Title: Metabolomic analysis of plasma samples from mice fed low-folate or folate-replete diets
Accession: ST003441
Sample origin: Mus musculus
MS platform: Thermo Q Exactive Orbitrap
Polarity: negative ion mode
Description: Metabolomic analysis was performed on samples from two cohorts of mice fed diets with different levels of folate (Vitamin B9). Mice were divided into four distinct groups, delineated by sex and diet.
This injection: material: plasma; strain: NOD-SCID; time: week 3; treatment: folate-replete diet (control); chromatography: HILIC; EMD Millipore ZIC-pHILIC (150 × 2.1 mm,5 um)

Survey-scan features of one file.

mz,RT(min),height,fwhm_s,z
162.839,8.83,2.6e5,9,-
160.842,8.83,2.5e5,13,-
258.982,8.83,2.0e5,10,-
80.917,8.83,1.3e5,13,-
483.023,8.83,1.0e5,9,-
136.892,8.83,9.9e4,27,-
220.808,8.83,9.6e4,13,-
427.061,8.83,9.5e4,12,-
143.072,8.83,8.5e4,274,-
164.836,8.83,8.5e4,7,-
159.067,8.83,8.4e4,21,-
213.972,8.83,8.2e4,6,-
185.013,8.83,6.3e4,8,-
166.051,8.83,5.4e4,10,-
117.056,8.83,3.4e4,12,-
219.809,8.83,3.3e4,10,-
195.811,8.85,3.9e5,13,-
199.805,8.85,2.9e5,10,-
134.895,8.85,2.8e5,28,-
215.017,8.85,1.8e5,13,-
214.947,8.85,1.7e5,9,-
201.802,8.85,7.6e4,8,-
216.944,8.85,6.5e4,13,-
169.124,8.85,4.3e4,36,-
214.811,8.85,3.6e4,10,-
306.101,8.87,3.2e5,10,1
379.070,8.87,2.0e5,24,-
322.083,8.87,1.4e5,16,-
251.919,8.87,5.3e4,7,-
141.092,8.87,3.9e4,100,-
80.965,8.89,3.8e5,392,-
212.021,8.89,2.3e5,15,-
74.025,8.89,1.2e5,13,-
176.010,8.89,9.2e4,7,-
347.076,8.89,7.8e4,31,-
305.104,8.89,7.8e4,8,-
378.073,8.89,6.2e4,34,-
183.103,8.89,4.8e4,12,-
207.103,8.89,4.1e4,8,-
221.118,8.89,4.0e4,8,-
292.073,8.91,3.7e5,13,1
223.029,8.91,8.4e4,29,-
103.040,8.91,6.9e4,44,-
185.155,8.91,6.0e4,57,-
329.125,8.91,6.0e4,14,-
199.098,8.91,4.8e4,8,-
397.080,8.91,4.6e4,16,-
100.041,8.91,4.1e4,49,-
83.025,8.91,3.5e4,19,-
114.936,8.93,8.4e4,8,-
214.018,8.93,7.9e4,14,-
136.052,8.93,7.8e4,7,-
255.822,8.93,7.4e4,7,-
152.996,8.93,4.0e4,8,-
126.056,8.93,3.7e4,16,-
95.980,8.95,2.6e5,212,-
162.077,8.95,1.3e5,22,-
385.117,8.95,1.2e5,28,-
303.125,8.95,1.1e5,9,-
271.103,8.95,1.1e5,9,-
226.049,8.95,9.8e4,8,-
221.033,8.95,9.0e4,17,-
196.073,8.95,7.1e4,15,-
367.069,8.95,5.6e4,13,-
200.055,8.95,5.5e4,10,-
118.041,8.95,5.3e4,24,-
112.988,8.95,3.6e4,6,-
197.023,8.96,3.2e5,10,-
387.166,8.96,2.5e5,9,-
137.036,8.96,1.4e5,19,-
155.060,8.96,1.3e5,17,-
177.041,8.96,1.2e5,14,-
328.117,8.96,1.2e5,14,-
110.072,8.96,1.0e5,16,-
118.080,8.96,6.6e4,14,-
166.039,8.96,6.1e4,8,-
145.999,8.96,5.8e4,6,-
411.166,8.96,5.4e4,8,-
122.025,8.96,3.8e4,29,-
144.046,8.96,3.7e4,9,-
162.070,8.98,2.5e5,15,-
125.900,8.98,2.4e5,10,-
316.116,8.98,2.4e5,15,-
190.018,8.98,1.4e5,10,-
112.052,8.98,1.1e5,15,-
343.138,8.98,1.1e5,22,-
316.125,8.98,9.3e4,13,-
205.036,8.98,7.6e4,7,-
436.161,8.98,7.5e4,8,-
331.114,8.98,6.6e4,13,-
869.815,8.98,6.5e4,9,-
72.993,8.98,6.2e4,16,-
245.044,8.98,5.0e4,12,-
396.096,8.98,4.0e4,10,-
376.082,8.98,3.2e4,9,-
439.149,9.00,3.5e5,12,1
188.021,9.00,3.3e5,12,-
334.126,9.00,2.3e5,20,-
341.151,9.00,1.9e5,10,-
168.050,9.00,1.2e5,27,-
161.009,9.00,5.9e4,29,-
299.025,9.00,5.9e4,12,-
393.102,9.00,5.7e4,28,-
342.112,9.00,5.3e4,13,-
445.124,9.00,5.0e4,7,-
212.066,9.02,1.5e5,14,-
224.066,9.02,1.4e5,12,-
83.014,9.02,1.3e5,14,-
140.072,9.02,1.0e5,22,-
152.044,9.02,8.9e4,13,-
303.234,9.02,5.9e4,66,-
341.073,9.02,5.5e4,5,-
340.126,9.02,4.5e4,14,-
571.151,9.02,4.5e4,9,-
111.045,9.02,3.4e4,12,-
205.085,9.02,3.3e4,13,-
92.048,9.04,2.5e5,10,-
352.094,9.04,2.2e5,10,-
367.126,9.04,1.3e5,23,-
520.157,9.04,1.0e5,8,-
887.921,9.04,9.9e4,6,-
103.999,9.04,9.6e4,21,-
284.268,9.04,6.7e4,32,-
367.292,9.04,5.1e4,17,-
205.072,9.04,4.2e4,15,-
384.119,9.04,4.1e4,15,-
256.990,9.04,4.0e4,17,-
370.114,9.06,1.1e5,32,-
116.973,9.06,5.8e4,19,-
224.013,9.06,3.9e4,14,-
377.086,9.06,3.2e4,6,-
463.094,9.08,2.3e5,20,1
310.115,9.08,2.2e5,10,-
185.056,9.08,8.6e4,21,-
462.097,9.08,7.2e4,21,-
268.104,9.08,6.6e4,8,-
205.160,9.08,6.3e4,22,-
125.018,9.08,5.9e4,14,-
199.000,9.08,5.8e4,64,-
285.027,9.08,5.0e4,14,-
120.997,9.08,3.5e4,12,-
176.044,9.10,2.4e5,20,-
556.160,9.10,1.3e5,32,-
294.014,9.10,9.2e4,13,-
72.017,9.10,5.7e4,16,-
127.077,9.10,5.1e4,99,-
169.087,9.10,5.0e4,28,-
128.973,9.10,4.6e4,21,-
217.812,9.10,4.4e4,15,-
120.070,9.10,4.1e4,28,-
235.041,9.10,3.8e4,9,-
128.072,9.10,3.5e4,7,-
83.014,9.12,1.9e5,13,-
544.157,9.12,5.6e4,10,-
280.237,9.12,4.3e4,43,-
269.045,9.12,3.5e4,8,-
96.978,9.14,1.8e5,125,-
118.981,9.14,1.7e5,16,-
215.019,9.14,1.6e5,16,-
401.077,9.14,1.2e5,10,-
72.993,9.14,1.0e5,17,-
218.811,9.14,8.8e4,13,-
218.807,9.14,7.9e4,15,-
284.030,9.14,7.6e4,20,-
214.811,9.14,6.6e4,13,-
381.102,9.14,6.3e4,9,-
222.805,9.14,5.2e4,15,-
187.042,9.14,5.1e4,14,-
212.055,9.14,4.9e4,14,-
217.016,9.14,4.8e4,17,-
300.113,9.14,4.6e4,16,-
259.816,9.14,3.9e4,6,-
221.183,9.14,3.8e4,21,-
285.035,9.14,3.7e4,16,-
170.083,9.14,3.6e4,19,-
553.163,9.14,3.5e4,8,-
260.058,9.14,3.4e4,7,-
125.900,9.16,3.1e5,14,-
141.017,9.16,1.9e5,13,-
127.898,9.16,1.7e5,78,-
205.053,9.16,1.5e5,41,-
148.991,9.16,1.4e5,13,-
176.826,9.16,1.2e5,13,-
257.820,9.16,1.1e5,7,-
390.145,9.16,1.1e5,13,-
216.810,9.16,9.7e4,16,-
201.038,9.16,9.6e4,6,-
305.918,9.16,7.3e4,6,-
134.047,9.16,7.0e4,46,-
633.135,9.16,6.9e4,20,-
269.088,9.16,6.1e4,19,-
219.809,9.16,5.2e4,9,-
257.034,9.16,5.1e4,10,-
218.041,9.16,4.7e4,13,-
329.067,9.16,4.7e4,9,-
217.808,9.16,4.5e4,12,-
167.837,9.16,3.7e4,6,-
175.829,9.16,3.6e4,5,-
136.992,9.16,3.6e4,19,-
223.009,9.16,3.5e4,6,-
444.087,9.18,2.8e5,25,-
149.046,9.18,2.3e5,15,-
239.023,9.18,1.6e5,16,-
307.085,9.18,1.3e5,10,-
220.808,9.18,1.3e5,14,-
221.013,9.18,1.1e5,15,-
97.030,9.18,1.1e5,29,-
303.922,9.18,1.1e5,6,-
162.839,9.18,1.0e5,8,-
255.822,9.18,1.0e5,8,-
261.060,9.18,1.0e5,9,-
341.896,9.18,8.7e4,5,-
339.898,9.18,6.8e4,6,-
490.978,9.18,6.4e4,12,-
110.025,9.18,5.4e4,30,-
204.056,9.18,5.3e4,19,-
221.155,9.18,5.1e4,21,-
245.115,9.18,4.8e4,21,-
221.119,9.18,4.7e4,44,-
183.028,9.18,4.1e4,8,-
152.036,9.18,4.0e4,10,-
632.139,9.18,3.8e4,5,-
302.136,9.20,2.4e5,13,-
125.025,9.20,2.0e5,21,-
75.009,9.20,1.8e5,36,-
153.017,9.20,1.6e5,13,-
569.153,9.20,1.0e5,8,-
127.021,9.20,6.1e4,21,-
91.778,9.20,5.5e4,31,-
84.009,9.20,4.6e4,61,-
324.119,9.20,4.6e4,8,-
135.045,9.20,4.2e4,63,-
554.160,9.22,3.2e5,31,-
73.030,9.22,1.9e5,21,-
169.099,9.22,1.4e5,16,-
99.009,9.22,1.2e5,22,-
278.982,9.22,1.1e5,23,-
215.056,9.22,8.5e4,23,-
214.952,9.22,8.0e4,8,-
145.051,9.22,7.5e4,10,-
249.047,9.22,7.2e4,8,-
329.097,9.22,5.3e4,8,-
283.038,9.22,4.7e4,19,-
195.047,9.22,4.3e4,10,-
298.990,9.22,4.2e4,9,-
735.221,9.22,3.4e4,5,-
145.055,9.23,2.2e5,13,-
322.114,9.23,1.7e5,7,-
227.065,9.23,1.4e5,8,-
280.926,9.23,9.6e4,7,-
427.073,9.23,8.8e4,28,-
213.050,9.23,8.5e4,7,-
235.032,9.23,8.1e4,7,-
278.929,9.23,6.5e4,6,-
207.037,9.23,5.2e4,14,-
347.108,9.23,4.9e4,6,-
207.103,9.23,4.6e4,48,-
625.149,9.23,4.6e4,5,-
159.078,9.23,4.5e4,10,-
141.056,9.23,3.4e4,12,-
535.157,9.25,3.6e5,8,1
239.065,9.25,3.4e5,8,-
187.073,9.25,3.1e5,10,-
333.112,9.25,1.1e5,9,-
187.109,9.25,1.1e5,9,-
139.985,9.25,9.9e4,17,-
334.106,9.25,7.5e4,7,-
282.924,9.25,5.5e4,8,-
494.168,9.25,5.2e4,7,-
523.060,9.25,5.1e4,19,-
250.145,9.25,5.0e4,65,-
227.053,9.25,4.3e4,6,-
123.009,9.25,3.6e4,31,-
229.072,9.25,3.4e4,74,-
356.150,9.27,3.6e5,9,1
181.029,9.27,3.4e5,13,-
203.021,9.27,2.9e5,8,-
367.082,9.27,2.8e5,24,-
403.104,9.27,2.0e5,8,-
108.013,9.27,2.0e5,8,-
288.076,9.27,1.5e5,9,-
549.057,9.27,1.4e5,8,1
300.120,9.27,1.1e5,12,-
503.146,9.27,9.8e4,10,-
238.987,9.27,9.7e4,20,-
331.125,9.27,8.9e4,7,-
475.166,9.27,8.4e4,7,-
534.160,9.27,8.4e4,8,-
357.077,9.27,7.7e4,7,-
297.048,9.27,7.1e4,63,-
703.211,9.27,5.5e4,5,-
180.088,9.27,5.2e4,12,-
242.052,9.27,5.2e4,14,-
417.189,9.27,4.1e4,16,-
82.030,9.27,4.0e4,14,-
146.059,9.29,3.6e5,7,-
481.165,9.29,3.4e5,8,1
329.088,9.29,2.4e5,7,-
495.164,9.29,2.3e5,8,1
385.093,9.29,1.8e5,8,-
459.170,9.29,1.8e5,8,-
438.985,9.29,1.4e5,13,-
276.064,9.29,1.0e5,7,-
649.217,9.29,9.4e4,6,-
205.018,9.29,7.8e4,10,-
116.929,9.29,7.0e4,99,-
371.072,9.29,6.8e4,5,-
155.108,9.29,6.7e4,43,-
227.104,9.29,6.5e4,17,-
241.145,9.29,4.3e4,21,-
112.987,9.29,4.1e4,26,-
887.820,9.29,4.0e4,14,-
457.168,9.29,3.8e4,7,-
244.119,9.29,3.3e4,8,-
79.957,9.31,2.1e5,5,-
529.059,9.31,9.8e4,10,-
183.018,9.31,8.0e4,13,-
397.006,9.31,7.6e4,9,-
231.099,9.31,7.0e4,20,-
524.201,9.31,6.8e4,6,-
475.148,9.31,6.8e4,7,-
628.163,9.31,6.3e4,6,-
189.077,9.31,5.2e4,68,-
227.794,9.31,4.9e4,55,-
238.128,9.31,4.5e4,53,-
364.038,9.31,4.3e4,12,-
232.083,9.31,3.8e4,10,-
351.070,9.31,3.5e4,6,-
382.049,9.33,3.1e5,12,-
109.041,9.33,3.0e5,13,-
309.110,9.33,2.9e5,12,-
202.073,9.33,2.2e5,9,-
438.116,9.33,8.8e4,6,-
181.966,9.33,8.3e4,8,-
281.028,9.33,7.5e4,10,-
101.072,9.33,6.8e4,9,-
329.079,9.33,6.0e4,10,-
95.976,9.33,5.9e4,12,-
291.132,9.33,5.7e4,7,-
201.020,9.33,5.4e4,13,-
335.096,9.35,3.8e5,26,1
432.130,9.35,3.4e5,7,1
124.002,9.35,2.9e5,15,-
460.110,9.35,2.7e5,8,1
142.999,9.35,2.2e5,13,-
125.036,9.35,2.1e5,12,-
173.046,9.35,1.5e5,41,-
458.127,9.35,1.3e5,7,-
188.104,9.35,1.0e5,10,-
529.159,9.35,9.6e4,12,-
514.103,9.35,9.4e4,6,-
124.001,9.35,9.4e4,17,-
492.121,9.35,8.1e4,12,-
165.092,9.35,6.7e4,96,-
508.004,9.35,6.7e4,5,-
319.079,9.35,6.5e4,9,-
301.059,9.35,4.7e4,10,-
199.098,9.35,3.4e4,99,-
261.029,9.35,3.4e4,8,-
308.033,9.37,1.3e5,8,-
145.110,9.37,9.1e4,10,-
270.077,9.37,7.5e4,10,-
586.053,9.37,4.9e4,5,-
201.041,9.37,4.2e4,17,-
173.082,9.37,4.1e4,17,-
460.026,9.37,3.9e4,14,-
174.017,9.39,2.9e5,16,-
439.056,9.39,2.3e5,8,-
87.045,9.39,2.2e5,17,-
417.061,9.39,9.0e4,8,-
607.107,9.39,8.9e4,9,-
145.098,9.39,7.3e4,13,-
124.023,9.39,5.7e4,10,-
433.039,9.39,5.6e4,7,-
454.093,9.39,4.9e4,8,-
96.009,9.39,4.8e4,46,-
634.177,9.39,3.4e4,5,-
418.001,9.41,2.9e5,16,-
486.023,9.41,1.7e5,14,-
259.013,9.41,1.5e5,19,-
300.040,9.41,7.9e4,48,-
408.045,9.41,6.8e4,15,-
299.098,9.41,5.6e4,37,-
523.030,9.41,5.5e4,10,-
485.026,9.41,5.2e4,15,-
213.077,9.41,4.8e4,29,-
398.004,9.41,4.3e4,10,-
377.003,9.41,4.0e4,10,-
558.989,9.41,3.9e4,13,-
239.093,9.41,3.7e4,22,-
150.056,9.41,3.6e4,17,-
292.046,9.41,3.5e4,8,-
304.071,9.43,3.9e5,19,1
286.978,9.43,2.0e5,19,-
543.017,9.43,1.6e5,13,1
482.093,9.43,7.6e4,10,-
111.045,9.43,3.8e4,54,-
613.124,9.45,9.5e4,14,-
411.984,9.45,8.9e4,14,-
316.035,9.45,7.4e4,12,-
